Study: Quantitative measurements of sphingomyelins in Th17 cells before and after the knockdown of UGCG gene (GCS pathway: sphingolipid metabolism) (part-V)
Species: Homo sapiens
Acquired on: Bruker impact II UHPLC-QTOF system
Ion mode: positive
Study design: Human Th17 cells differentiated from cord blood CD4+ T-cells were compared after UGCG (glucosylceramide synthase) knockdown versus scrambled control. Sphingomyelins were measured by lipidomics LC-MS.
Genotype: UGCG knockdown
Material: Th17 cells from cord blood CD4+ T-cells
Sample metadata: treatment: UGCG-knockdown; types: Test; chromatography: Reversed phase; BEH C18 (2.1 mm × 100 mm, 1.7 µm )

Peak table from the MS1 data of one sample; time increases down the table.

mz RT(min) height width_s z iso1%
736.572 12.41 9.1e2 4 - -
289.038 12.41 8.8e2 31 - -
326.842 12.42 7.9e2 93 - -
470.418 12.42 7.8e2 76 - -
571.458 12.43 1.1e3 178 - -
243.286 12.46 1.0e3 16 - -
476.305 12.48 1.2e3 415 - -
716.434 12.49 7.6e2 27 - -
284.329 12.53 8.9e2 154 - -
803.114 12.54 8.0e2 52 - -
576.408 12.60 1.1e3 90 - -
352.244 12.60 8.6e2 264 - -
337.042 12.60 7.8e2 109 - -
245.901 12.61 7.9e2 19 - -
275.005 12.62 7.4e2 68 - -
293.016 12.64 9.3e2 209 - -
226.104 12.66 8.0e2 108 - -
616.459 12.67 8.2e2 59 - -
499.313 12.67 7.6e2 46 - -
513.320 12.69 7.8e2 11 - -
341.840 12.70 1.6e3 266 - -
557.346 12.75 8.1e2 139 - -
210.897 12.77 2.7e3 403 - -
720.549 12.77 7.6e2 9 - -
326.206 12.77 7.4e2 11 - -
628.497 12.78 1.3e3 168 1 33
289.038 12.79 8.1e2 19 - -
333.280 12.80 9.5e2 87 - -
681.491 12.80 7.9e2 32 - -
396.825 12.80 7.6e2 126 - -
242.879 12.80 1.7e3 99 - -
368.218 12.80 1.1e3 36 - -
225.206 12.82 1.8e3 200 - -
328.205 12.83 8.4e2 14 - -
347.313 12.86 7.5e2 54 - -
461.877 12.88 8.2e2 103 - -
289.255 12.88 8.2e2 66 - -
451.221 12.88 7.8e2 7 - -
288.217 12.91 8.8e2 75 - -
371.237 12.91 7.7e2 20 - -
502.371 12.94 1.4e3 499 - -
736.572 12.94 8.2e2 18 - -
433.380 12.97 1.8e3 408 - -
537.391 12.99 7.5e2 61 - -
521.327 13.00 9.3e2 119 - -
466.250 13.00 8.0e2 149 - -
485.300 13.02 7.5e2 9 - -
609.380 13.03 8.3e2 194 - -
267.967 13.03 7.6e2 121 - -
266.924 13.05 8.3e2 141 - -
357.346 13.05 7.5e2 46 - -
518.231 13.07 9.2e2 273 - -
289.038 13.07 8.5e2 9 - -
313.319 13.08 4.6e3 530 - -
328.383 13.10 7.9e2 143 - -
328.205 13.11 7.9e2 18 - -
706.588 13.11 7.4e2 74 - -
413.305 13.12 7.6e2 67 - -
520.330 13.13 1.0e3 468 - -
587.364 13.16 8.3e2 89 - -
878.133 13.18 7.6e2 282 - -
330.104 13.21 1.5e3 409 - -
590.423 13.26 2.1e3 529 - -
880.429 13.26 1.2e3 304 - -
238.085 13.28 9.4e2 116 - -
708.487 13.28 8.4e2 37 - -
332.329 13.29 2.1e3 485 1 26
736.572 13.29 8.6e2 26 - -
346.153 13.29 8.6e2 311 - -
801.682 13.29 8.6e2 108 - -
192.886 13.35 1.2e3 184 - -
306.226 13.35 1.2e3 48 - -
242.283 13.37 4.3e3 485 - -
451.221 13.39 8.8e2 7 - -
297.239 13.39 8.7e2 262 - -
256.939 13.40 1.0e3 244 - -
339.286 13.40 9.3e2 151 - -
577.332 13.42 7.7e2 46 - -
276.195 13.46 7.8e2 30 - -
271.932 13.46 7.5e2 39 - -
491.307 13.47 8.2e2 38 - -
848.511 13.48 7.8e2 346 - -
325.319 13.48 7.8e2 110 - -
442.336 13.49 8.7e2 336 - -
681.490 13.49 7.8e2 26 - -
323.986 13.50 7.4e2 150 - -
637.466 13.52 9.2e2 170 - -
616.459 13.54 8.2e2 37 - -
445.118 13.59 9.0e2 116 - -
805.112 13.61 8.5e2 162 - -
596.220 13.61 7.8e2 27 - -
273.007 13.62 1.3e3 200 - -
380.876 13.62 8.6e2 67 - -
414.068 13.63 1.1e3 76 - -
383.276 13.63 1.1e3 23 - -
703.506 13.63 7.4e2 17 - -
439.380 13.65 7.8e2 182 - -
397.308 13.66 7.6e2 74 - -
615.484 13.68 9.4e2 343 - -
498.899 13.68 7.4e2 16 - -
269.965 13.69 8.6e2 51 - -
541.448 13.71 7.8e2 55 - -
396.825 13.71 7.6e2 126 - -
320.823 13.73 8.5e2 316 - -
363.308 13.74 1.3e3 350 - -
571.426 13.77 8.1e2 65 - -
216.017 13.79 7.9e2 20 - -
470.418 13.81 7.7e2 41 - -
289.255 13.84 9.3e2 87 - -
564.356 13.85 7.8e2 257 - -
244.877 13.85 1.7e3 428 - -
549.415 13.88 8.7e2 173 - -
760.460 13.89 7.4e2 109 - -
475.317 13.91 7.8e2 113 - -
276.195 13.92 8.4e2 76 - -
239.888 13.94 2.0e3 336 - -
332.102 13.94 8.2e2 82 - -
458.345 13.94 7.9e2 131 - -
289.037 13.95 7.4e2 5 - -
262.104 13.96 8.5e2 163 - -
383.109 13.96 8.0e2 174 - -
451.221 13.96 8.9e2 5 - -
535.333 13.98 8.4e2 54 - -
736.572 13.99 7.6e2 27 - -
345.836 14.02 1.3e3 323 - -
324.844 14.05 1.5e3 280 - -
224.889 14.07 1.5e3 93 - -
356.296 14.09 1.8e3 401 - -
527.432 14.11 1.1e3 455 - -
371.238 14.11 7.5e2 18 - -
508.297 14.13 1.3e3 281 - -
451.220 14.14 9.1e2 3 - -
288.959 14.15 7.7e2 4 - -
322.846 14.16 1.3e3 125 - -
587.364 14.17 8.2e2 38 - -
331.246 14.18 7.6e2 5 - -
607.449 14.20 7.5e2 25 - -
744.451 14.24 8.9e2 379 - -
549.414 14.25 8.2e2 68 - -
510.295 14.26 8.5e2 368 - -
326.842 14.27 9.6e2 124 - -
337.042 14.28 8.9e2 5 - -
399.249 14.32 9.6e2 385 - -
615.453 14.34 9.1e2 277 - -
343.838 14.35 2.3e3 383 - -
291.018 14.35 1.5e3 57 - -
333.280 14.35 9.2e2 17 - -
569.497 14.35 8.2e2 140 - -
451.219 14.40 9.0e2 9 - -
405.349 14.40 7.4e2 45 - -
194.884 14.40 1.8e3 263 - -
434.383 14.41 7.9e2 90 - -
268.922 14.45 8.7e2 11 - -
382.344 14.45 7.5e2 34 - -
892.535 14.46 7.4e2 155 - -
270.314 14.47 1.2e3 20 - -
446.376 14.47 7.9e2 102 - -
289.272 14.48 8.3e2 17 - -
547.401 14.52 8.4e2 111 - -
384.331 14.52 7.8e2 16 - -
333.280 14.56 8.6e2 38 - -
518.231 14.57 9.0e2 94 - -
541.448 14.61 7.6e2 49 - -
451.220 14.62 9.6e2 12 - -
708.487 14.66 7.4e2 30 - -
371.315 14.68 7.6e2 104 - -
736.571 14.71 7.8e2 36 - -
283.174 14.72 9.7e2 69 - -
491.308 14.72 7.6e2 29 - -
220.892 14.75 2.5e3 407 - -
587.365 14.78 7.9e2 14 - -
453.194 14.82 8.1e2 15 - -
326.207 14.89 8.6e2 28 - -
284.330 14.91 7.8e2 38 - -
453.196 14.93 8.4e2 17 - -
451.221 15.00 7.8e2 11 - -
499.313 15.01 7.8e2 113 - -
571.427 15.01 7.5e2 43 - -
221.861 15.05 8.0e2 219 - -
553.367 15.06 8.2e2 231 - -
349.275 15.09 1.6e3 160 - -
226.105 15.10 7.7e2 21 - -
703.536 15.10 8.4e2 6 - -
442.337 15.10 8.3e2 49 - -
331.267 15.11 2.6e3 412 - -
266.283 15.12 9.0e2 25 - -
418.047 15.13 9.9e2 14 - -
344.226 15.13 9.5e2 9 - -
579.416 15.14 1.9e3 21 1 52
258.898 15.14 1.1e3 5 - -
328.383 15.14 7.6e2 29 - -
378.899 15.15 2.4e3 2 - -
446.886 15.15 2.1e3 3 - -
398.247 15.15 2.0e3 10 - -
269.965 15.15 1.8e3 3 - -
323.986 15.15 1.8e3 2 - -
281.903 15.15 1.4e3 2 - -
256.940 15.15 1.4e3 3 - -
514.874 15.15 1.1e3 6 - -
277.909 15.15 1.0e3 5 - -
